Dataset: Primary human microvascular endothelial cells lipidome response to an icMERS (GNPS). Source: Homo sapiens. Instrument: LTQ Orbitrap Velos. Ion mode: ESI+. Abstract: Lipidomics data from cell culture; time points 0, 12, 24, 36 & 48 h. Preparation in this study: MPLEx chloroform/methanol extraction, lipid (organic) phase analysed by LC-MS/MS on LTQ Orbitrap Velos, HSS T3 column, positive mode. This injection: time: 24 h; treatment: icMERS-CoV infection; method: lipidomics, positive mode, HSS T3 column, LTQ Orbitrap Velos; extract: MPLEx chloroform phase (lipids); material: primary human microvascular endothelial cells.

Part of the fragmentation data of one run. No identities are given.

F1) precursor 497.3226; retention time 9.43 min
Peak m/z,I(rel)
410.1153,92
437.2792,58
439.4163,33
441.4148,17
452.3160,56
465.3590,16
467.2160,20
479.3633,100
480.4144,44
488.5674,35

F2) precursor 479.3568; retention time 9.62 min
Peak m/z,I(rel)
161.0355,12
163.0515,35
179.0462,24
193.0618,64
308.1960,47
367.0685,9
374.2422,32
392.2531,64
423.1317,100
447.1652,9

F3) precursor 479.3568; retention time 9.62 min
Peak m/z,I(rel)
367.1445,2
392.2223,100
421.3388,1
423.1127,29
424.1396,2
434.3816,1
447.1773,5
461.3856,3
462.4066,1

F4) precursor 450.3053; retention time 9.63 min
Peak m/z,I(rel)
377.3524,2
387.3719,2
390.4403,3
392.2972,100
394.2930,2
404.2245,4
405.3075,19
415.2239,3
432.3377,11
433.2637,8

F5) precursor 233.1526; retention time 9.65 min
Peak m/z,I(rel)
135.0772,42
137.1119,11
149.0753,68
163.1252,74
177.1095,43
187.1517,12
189.1045,11
191.1176,27
205.0862,48
215.1324,100

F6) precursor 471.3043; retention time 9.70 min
Peak m/z,I(rel)
133.0679,4
177.1439,4
277.2324,11
302.2486,3
321.2448,5
331.2546,9
359.2422,100
371.2347,52
424.3593,8
453.3167,3

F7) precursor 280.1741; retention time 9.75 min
Peak m/z,I(rel)
123.1137,12
145.0744,10
146.0446,8
207.1625,10
221.1641,8
223.1708,15
235.2597,8
245.2177,27
263.2172,100
264.1460,12

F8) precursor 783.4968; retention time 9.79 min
Peak m/z,I(rel)
308.3213,4
374.1295,13
391.3651,10
392.3060,100
627.6645,3
681.4355,4
725.2543,4
753.4592,5
765.5784,19
766.7123,12

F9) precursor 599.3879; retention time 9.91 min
Peak m/z,I(rel)
166.1682,5
184.2067,13
216.1095,27
298.1817,100
302.2280,12
385.2646,78
416.2421,31
467.3494,31
499.4749,13
581.3267,5

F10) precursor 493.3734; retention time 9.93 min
Peak m/z,I(rel)
102.1272,100
392.2524,1

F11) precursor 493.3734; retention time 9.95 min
Peak m/z,I(rel)
102.1226,91
381.3152,5
392.2846,100
393.2697,4
433.3353,7
435.3358,7
448.2236,25
475.3729,35
476.3658,22
484.8855,9

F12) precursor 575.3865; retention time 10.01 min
Peak m/z,I(rel)
515.3425,22
558.3047,100
559.3589,21

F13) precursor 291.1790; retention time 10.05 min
Peak m/z,I(rel)
123.1396,7
149.1513,10
151.1411,20
169.1225,30
179.0514,31
221.1878,26
235.0651,100
245.2968,7
249.1716,8
273.2300,75

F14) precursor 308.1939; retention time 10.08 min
Peak m/z,I(rel)
102.1250,1
206.2189,2
207.1391,100
224.1654,42
225.1346,12
280.1893,2
290.2489,13
291.2012,22

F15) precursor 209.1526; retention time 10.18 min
Peak m/z,I(rel)
121.1540,22
123.1423,7
125.1608,9
135.1152,17
139.1807,17
149.0562,17
153.1603,16
163.1910,18
167.1237,16
191.1299,100

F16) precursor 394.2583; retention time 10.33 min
Peak m/z,I(rel)
207.1116,3
208.1159,4
209.1187,3
281.1947,2
308.1959,16
309.1992,49
310.2015,100
374.2393,4
376.2487,59
394.2591,33

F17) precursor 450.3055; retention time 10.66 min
Peak m/z,I(rel)
363.3508,5
387.1231,5
392.2563,100
394.1937,4
404.2346,4
405.3788,11
415.3721,3
418.3527,4
432.3856,24
433.2968,13

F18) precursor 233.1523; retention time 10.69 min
Peak m/z,I(rel)
121.1607,6
123.1368,6
135.0932,40
149.1396,43
163.1519,78
177.1155,45
187.1290,13
191.2387,29
205.1611,32
215.1108,100

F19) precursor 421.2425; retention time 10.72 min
Peak m/z,I(rel)
319.1980,100
320.1876,2
337.1828,17
375.3109,7
376.3029,46
377.0451,1
403.3375,3
404.2806,1

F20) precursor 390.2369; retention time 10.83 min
Peak m/z,I(rel)
223.1537,4
306.2040,100
307.1588,17
362.2349,6
372.2722,5

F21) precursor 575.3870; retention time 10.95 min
Peak m/z,I(rel)
515.4137,20
558.4165,100
559.4473,23

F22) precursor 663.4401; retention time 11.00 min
Peak m/z,I(rel)
551.3990,5
603.4821,53
607.4258,34
633.4811,1
646.4393,100
655.1205,5

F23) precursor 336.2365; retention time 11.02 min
Peak m/z,I(rel)
195.2461,20
196.2521,20
281.2247,13
290.2673,11
291.2659,39
292.3140,8
300.2098,10
304.3454,11
318.2643,100
319.2935,15

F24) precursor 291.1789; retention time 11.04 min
Peak m/z,I(rel)
109.0542,5
149.1593,8
151.1099,19
169.1172,23
179.0240,31
221.1286,15
235.0562,100
245.2144,7
249.2207,6
273.2137,61

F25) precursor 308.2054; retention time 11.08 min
Peak m/z,I(rel)
115.0990,8
207.0062,47
221.1743,41
224.1024,25
253.1266,100
263.2942,11
272.2369,9
277.2627,27
290.2096,37
291.2678,76

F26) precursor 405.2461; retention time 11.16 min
Peak m/z,I(rel)
135.0662,2
155.1175,1
169.1330,7
170.1409,29
219.1235,3
220.1075,2
291.1935,12
303.1805,100
321.1912,9
375.2503,57

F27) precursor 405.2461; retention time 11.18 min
Peak m/z,I(rel)
169.1582,3
170.1601,11
303.2116,100
331.2155,2
375.2644,84
387.3021,4

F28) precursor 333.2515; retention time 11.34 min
Peak m/z,I(rel)
149.0662,23
183.1810,12
189.0993,20
211.1468,10
233.1825,16
255.1841,10
259.2308,13
287.2511,20
305.2871,14
315.2245,100

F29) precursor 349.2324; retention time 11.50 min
Peak m/z,I(rel)
149.0807,8
247.2414,5
249.1473,45
279.1488,74
293.1313,6
303.3283,7
313.2870,7
321.3664,11
331.2839,70
349.2295,100

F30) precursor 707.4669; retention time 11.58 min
Peak m/z,I(rel)
647.4999,87
677.7050,1
690.4698,100
691.5265,40
698.9524,2
